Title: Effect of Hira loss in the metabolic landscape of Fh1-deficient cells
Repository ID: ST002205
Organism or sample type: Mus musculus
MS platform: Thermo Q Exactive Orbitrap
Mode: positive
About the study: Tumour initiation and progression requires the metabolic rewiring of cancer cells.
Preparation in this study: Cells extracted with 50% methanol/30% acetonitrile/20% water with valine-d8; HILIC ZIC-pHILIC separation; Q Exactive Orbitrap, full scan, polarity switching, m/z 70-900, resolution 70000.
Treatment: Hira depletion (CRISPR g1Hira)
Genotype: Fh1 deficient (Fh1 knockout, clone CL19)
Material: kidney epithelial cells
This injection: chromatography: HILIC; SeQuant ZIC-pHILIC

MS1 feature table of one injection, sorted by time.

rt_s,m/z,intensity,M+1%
17,90.091,1.7e6,-
19,98.983,3.8e5,-
23,146.165,2.0e6,-
23,212.117,2.5e5,-
29,79.021,2.2e6,-
32,212.078,2.4e5,-
39,79.021,2.4e6,-
40,98.984,3.9e5,-
42,461.138,3.2e5,-
45,446.167,5.5e5,-
45,405.199,5.4e5,-
51,249.185,2.0e5,-
52,212.078,2.7e5,-
53,144.982,2.2e6,-
56,172.097,2.6e5,-
57,79.021,2.0e6,-
57,212.112,2.9e5,-
58,120.065,3.1e5,-
59,212.109,5.0e5,-
59,98.984,4.5e5,-
59,447.159,2.5e5,-
61,213.094,7.3e5,-
61,656.251,6.9e5,31
63,291.101,4.0e5,24
63,289.139,2.0e5,-
64,88.076,2.3e6,-
64,98.983,3.3e5,-
64,236.073,3.1e5,-
70,213.094,7.5e5,-
70,414.259,4.1e5,-
71,315.158,1.1e6,-
71,212.062,1.9e5,-
72,244.118,3.2e5,-
72,486.280,2.9e5,-
75,838.557,9.7e5,44
75,812.542,7.8e5,54
75,339.288,7.6e5,-
75,492.323,6.2e5,-
75,810.525,5.7e5,53
75,385.273,5.4e5,-
75,836.542,5.4e5,40
75,311.257,5.2e5,-
75,840.571,5.0e5,-
75,814.557,4.6e5,-
75,520.354,4.5e5,-
75,884.542,3.4e5,-
75,577.518,3.4e5,-
75,885.546,3.3e5,-
75,337.273,3.2e5,-
75,422.184,3.0e5,-
75,862.555,2.8e5,-
75,787.527,2.1e5,-
76,762.529,9.7e5,51
76,788.541,8.6e5,44
76,760.512,5.5e5,54
76,876.557,5.3e5,66
76,587.387,2.7e5,-
77,741.479,1.1e6,50
77,618.400,1.0e6,-
77,697.452,9.6e5,83
77,464.373,8.8e5,45
77,680.479,8.6e5,37
77,774.542,8.0e5,55
77,84.395,6.8e5,-
77,734.495,6.7e5,-
77,854.571,6.1e5,-
77,878.572,5.9e5,-
77,778.572,4.7e5,-
77,663.451,4.6e5,64
77,880.587,4.3e5,-
77,776.555,4.2e5,-
77,711.468,4.1e5,-
77,627.534,3.9e5,-
77,460.414,3.7e5,-
77,491.348,3.4e5,-
77,858.598,2.9e5,-
77,109.084,2.7e5,-
77,676.443,2.7e5,-
77,698.511,2.1e5,-
78,97.819,1.8e6,-
78,167.034,1.6e6,-
78,722.511,1.6e6,43
78,740.521,1.5e6,44
78,113.132,1.2e6,-
78,494.347,1.2e6,37
78,121.028,1.2e6,-
78,719.465,1.1e6,48
78,764.521,1.1e6,64
78,261.148,1.1e6,-
78,84.508,9.2e5,-
78,794.567,8.3e5,55
78,631.413,7.1e5,82
78,763.491,6.9e5,88
78,425.362,6.0e5,-
78,98.070,4.3e5,-
78,822.597,3.6e5,-
78,784.510,3.5e5,-
78,807.515,3.3e5,153
78,851.543,3.3e5,-
78,857.585,2.9e5,-
79,653.425,8.9e5,65
79,675.439,8.5e5,91
79,71.085,8.2e5,-
79,84.060,5.8e5,-
79,785.507,5.5e5,-
79,678.476,5.4e5,-
79,438.378,4.6e5,-
79,478.352,3.6e5,-
79,700.525,3.1e5,-
79,502.316,3.1e5,-
80,766.536,2.0e6,45
80,768.552,1.8e6,51
80,798.591,1.8e6,55
80,764.557,1.7e6,62
80,716.522,1.6e6,34
80,546.400,1.4e6,46
80,590.425,1.3e6,-
80,742.536,1.2e6,39
80,816.587,1.1e6,38
80,752.556,1.1e6,36
80,738.505,9.8e5,39
80,634.451,8.3e5,21
80,690.506,8.3e5,40
80,81.281,8.2e5,-
80,449.337,7.0e5,-
80,752.520,6.9e5,-
80,89.842,6.6e5,-
80,694.923,6.5e5,-
80,754.572,6.2e5,49
80,71.086,5.5e5,-
80,413.266,5.5e5,-
80,820.582,5.3e5,-
80,526.431,4.9e5,-
80,89.618,4.4e5,-
80,86.727,4.4e5,-
80,781.591,4.4e5,-
80,570.457,4.2e5,-
80,561.389,4.1e5,-
80,688.490,4.1e5,-
80,714.506,3.6e5,-
80,81.616,3.5e5,-
80,90.065,3.3e5,-
80,189.891,3.3e5,-
80,609.399,3.3e5,-
80,87.286,3.1e5,-
80,88.064,2.3e5,-
82,81.170,2.0e6,-
82,502.374,1.9e6,38
82,414.320,1.9e6,24
82,770.567,1.7e6,47
82,84.508,1.6e6,-
82,81.505,1.6e6,-
82,84.396,1.6e6,-
82,740.558,1.6e6,35
82,820.619,1.5e6,50
82,818.602,1.4e6,78
82,796.582,1.1e6,56
82,87.399,1.1e6,-
82,714.542,8.9e5,46
82,676.491,8.9e5,48
82,84.283,8.4e5,-
82,183.136,8.1e5,-
82,78.279,7.9e5,-
82,688.526,7.3e5,-
82,86.951,7.2e5,-
82,189.640,7.0e5,-
82,71.084,6.6e5,-
82,87.175,6.1e5,-
82,830.570,5.9e5,-
82,482.405,5.8e5,-
82,392.186,5.4e5,-
82,87.510,5.3e5,-
82,125.000,5.2e5,-
82,856.582,4.8e5,-
82,184.067,4.5e5,-
82,868.640,4.4e5,-
82,726.504,4.3e5,-
82,182.633,4.2e5,-
82,81.169,4.2e5,-
82,432.368,4.2e5,-
82,78.391,3.9e5,-
82,87.062,3.7e5,-
82,790.537,3.5e5,-
82,78.503,3.2e5,-
82,81.504,3.2e5,-
82,410.374,3.2e5,-
82,89.953,3.0e5,-
83,606.369,1.8e6,54
83,650.897,1.1e6,-
83,380.337,7.5e5,-
83,205.086,7.0e5,-
83,413.323,5.3e5,-
83,190.144,4.0e5,-
83,324.217,3.8e5,-
83,712.524,3.4e5,-
83,779.575,3.2e5,-
84,359.164,2.0e6,37
84,184.073,1.7e6,-
84,690.542,1.7e6,-
84,672.408,1.6e6,55
